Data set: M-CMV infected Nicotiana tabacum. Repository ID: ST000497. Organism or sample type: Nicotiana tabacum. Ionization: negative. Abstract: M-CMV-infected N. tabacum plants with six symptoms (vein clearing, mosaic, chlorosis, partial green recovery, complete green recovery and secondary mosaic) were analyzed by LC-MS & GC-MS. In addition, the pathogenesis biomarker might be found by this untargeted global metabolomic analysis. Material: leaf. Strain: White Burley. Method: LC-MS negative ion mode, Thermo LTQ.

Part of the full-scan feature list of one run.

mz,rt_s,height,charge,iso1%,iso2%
270.3,375,1.1e3,-,-,-
314.3,375,1.0e3,-,-,-
766.6,375,1.0e3,-,-,-
928.5,375,9.4e2,-,-,-
917.8,376,1.2e3,-,-,-
154.1,376,1.1e3,-,-,-
188.0,376,1.7e3,-,-,-
926.1,377,1.0e3,-,-,-
924.2,377,9.1e2,-,-,-
355.8,377,8.1e2,-,-,-
388.7,377,7.8e2,-,-,-
195.1,377,1.4e3,-,-,-
264.5,377,9.1e2,-,-,-
228.8,378,5.5e3,-,-,-
904.3,378,1.3e3,-,-,-
929.7,378,9.6e2,-,-,-
764.3,378,7.9e2,-,-,-
792.3,378,7.7e2,1,80,-
250.9,379,3.7e3,-,-,-
955.4,379,9.8e2,-,-,-
235.1,379,7.5e2,-,-,-
356.7,379,2.5e3,1,29,-
298.4,379,1.2e3,-,-,-
439.9,379,1.0e3,-,-,-
451.7,379,7.9e2,-,-,-
381.7,379,7.4e2,-,-,-
370.7,380,1.5e3,1,36,-
207.0,380,1.2e3,-,-,-
316.3,380,9.4e2,-,-,-
210.0,380,9.0e2,-,-,-
326.5,380,7.8e2,-,-,-
334.6,380,2.5e3,1,16,-
228.3,380,1.7e3,-,-,-
440.7,380,1.6e3,-,-,-
193.0,380,1.3e3,-,-,-
428.9,380,9.1e2,-,-,-
208.1,380,7.8e2,-,-,-
264.8,381,1.6e3,-,-,-
378.9,381,1.3e3,-,-,-
244.9,381,9.2e2,-,-,-
418.9,381,8.7e2,-,-,-
410.1,381,8.0e2,-,-,-
414.7,381,7.5e2,-,-,-
424.1,381,7.3e2,-,-,-
86.2,381,1.3e3,-,-,-
128.1,381,1.2e3,-,-,-
286.6,381,9.1e2,-,-,-
228.9,382,5.2e3,1,16,-
272.9,382,1.2e3,-,-,-
242.2,382,9.7e2,-,-,-
264.2,382,8.7e2,-,-,-
301.0,382,8.6e2,-,-,-
226.2,382,8.3e2,-,-,-
266.7,382,7.4e2,-,-,-
331.0,382,7.3e2,-,-,-
127.0,382,3.5e3,-,-,-
308.5,382,7.3e2,-,-,-
86.0,382,7.2e2,-,-,-
278.6,383,9.7e2,-,-,-
265.0,383,9.4e2,-,-,-
247.0,383,7.7e2,-,-,-
391.2,383,7.2e2,-,-,-
267.1,383,1.3e3,-,-,-
204.3,383,1.2e3,-,-,-
212.1,383,1.1e3,-,-,-
440.3,383,9.5e2,-,-,-
322.8,383,8.6e2,-,-,-
325.5,383,8.1e2,-,-,-
221.1,383,8.1e2,-,-,-
315.0,384,7.6e2,-,-,-
250.3,385,2.2e3,-,-,-
387.0,385,8.4e2,-,-,-
316.7,385,7.3e2,-,-,-
313.1,386,1.1e3,-,-,-
203.0,386,9.1e2,-,-,-
111.2,387,2.5e3,-,-,-
96.4,388,1.9e3,-,-,-
156.3,388,1.5e3,-,-,-
280.7,388,1.3e3,-,-,-
217.0,388,9.4e2,-,-,-
228.1,390,1.1e3,-,-,-
176.1,391,8.1e2,-,-,-
81.0,393,4.7e3,-,-,-
228.4,393,1.8e3,-,-,-
88.1,394,2.9e3,-,-,-
160.1,395,1.2e3,-,-,-
86.2,397,1.1e3,-,-,-
222.3,398,1.6e3,-,-,-
178.2,399,1.8e3,-,-,-
236.8,399,8.6e2,-,-,-
267.1,404,7.6e2,-,-,-
280.8,405,1.3e3,-,-,-
222.1,413,1.1e3,-,-,-
88.1,417,2.2e3,-,-,-
156.2,423,1.7e3,-,-,-
86.2,427,7.8e2,-,-,-
254.3,431,2.6e3,-,-,-
156.2,432,8.5e2,-,-,-
88.2,432,3.8e3,-,-,-
88.1,445,2.0e3,-,-,-
